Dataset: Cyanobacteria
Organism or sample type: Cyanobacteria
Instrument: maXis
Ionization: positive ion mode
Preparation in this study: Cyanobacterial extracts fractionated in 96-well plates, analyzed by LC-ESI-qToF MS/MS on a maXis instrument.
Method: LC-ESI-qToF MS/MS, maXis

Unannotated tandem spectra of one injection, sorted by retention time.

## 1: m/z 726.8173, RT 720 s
* 170.0934: 37%
* 173.1509: 37%
* 181.0474: 51%
* 226.9536: 55%
* 253.0742: 72%
* 439.2687: 52%
* 463.2796: 43%
* 599.2787: 44%
* 682.4649: 51%
* 685.4338: 84%
* 686.4310: 100%
* 723.4388: 48%
* 723.6047: 40%
* 724.5754: 46%

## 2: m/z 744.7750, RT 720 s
* 187.0751: 40%
* 205.0889: 35%
* 226.9503: 62%
* 233.0790: 58%
* 251.0927: 100%
* 252.0973: 47%
* 269.1003: 72%
* 305.1720: 30%
* 572.3962: 31%
* 575.3571: 34%
* 630.3994: 29%
* 635.3713: 32%
* 687.4777: 68%
* 742.5306: 41%

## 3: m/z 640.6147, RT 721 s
* 175.0385: 66%
* 200.1025: 57%
* 283.2639: 100%
* 331.1387: 56%
* 453.3169: 65%
* 504.9820: 52%
* 562.5449: 54%
* 569.3105: 53%
* 570.3281: 91%
* 576.4043: 63%
* 581.4597: 58%
* 637.3730: 68%
* 638.6202: 73%
* 638.6782: 95%

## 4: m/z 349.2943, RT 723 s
* 160.1333: 100%
* 242.2745: 54%
* 247.0297: 46%
* 249.1514: 44%
* 272.0174: 41%
* 283.1490: 51%
* 283.1852: 61%
* 347.1416: 36%
* 347.2861: 52%

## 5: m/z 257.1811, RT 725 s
* 159.0900: 100%
* 174.1099: 68%
* 211.1221: 78%
* 255.1858: 57%

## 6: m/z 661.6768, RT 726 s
* 158.9616: 29%
* 189.0516: 23%
* 225.0734: 49%
* 226.9478: 27%
* 252.8763: 37%
* 377.1964: 60%
* 437.2130: 86%
* 438.2087: 41%
* 489.3286: 27%
* 549.3356: 100%
* 550.3354: 26%
* 658.3806: 28%
* 658.4570: 30%
* 659.3684: 30%

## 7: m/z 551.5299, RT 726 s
* 107.0777: 26%
* 122.0989: 27%
* 188.1035: 27%
* 226.9506: 34%
* 232.1261: 25%
* 282.8206: 35%
* 354.9178: 26%
* 416.2595: 26%
* 442.3018: 25%
* 481.2580: 100%
* 484.3343: 27%
* 492.5334: 26%
* 507.7436: 32%
* 548.5892: 30%

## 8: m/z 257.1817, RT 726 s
* 123.0387: 98%
* 189.0789: 100%
* 190.9659: 83%
* 211.1224: 96%
* 211.1686: 100%
* 238.0412: 91%
* 239.1545: 80%
* 255.1893: 91%

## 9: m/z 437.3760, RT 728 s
* 149.0251: 47%
* 188.0674: 60%
* 236.9796: 58%
* 254.2392: 48%
* 265.9701: 54%
* 301.1771: 47%
* 303.1450: 46%
* 357.1318: 51%
* 366.1862: 48%
* 371.1654: 100%
* 373.2215: 54%
* 399.2722: 45%
* 434.2365: 75%
* 435.2138: 66%

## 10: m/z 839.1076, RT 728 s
* 158.9617: 18%
* 226.9500: 100%
* 265.9626: 17%
* 294.9370: 22%
* 300.1587: 18%
* 346.1628: 26%
* 362.9283: 24%
* 430.9177: 36%
* 566.8833: 46%
* 634.8657: 28%
* 702.8629: 25%
* 770.8448: 18%
* 771.4801: 19%
* 837.5424: 17%

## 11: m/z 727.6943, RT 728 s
* 129.9979: 3%
* 226.9526: 13%
* 228.0842: 3%
* 259.1355: 4%
* 265.9604: 4%
* 362.9215: 4%
* 377.2259: 4%
* 590.5379: 4%
* 661.4644: 12%
* 662.4656: 6%
* 685.4316: 100%
* 686.4337: 38%
* 687.4361: 19%
* 725.4109: 4%

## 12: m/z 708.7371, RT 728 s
* 226.9515: 27%
* 383.1463: 14%
* 439.1998: 36%
* 440.1983: 20%
* 495.2632: 100%
* 496.2668: 34%
* 551.3280: 41%
* 553.3356: 13%
* 663.4499: 62%
* 664.4520: 28%
* 665.4773: 13%
* 706.1301: 13%
* 706.4880: 16%
* 707.1946: 20%
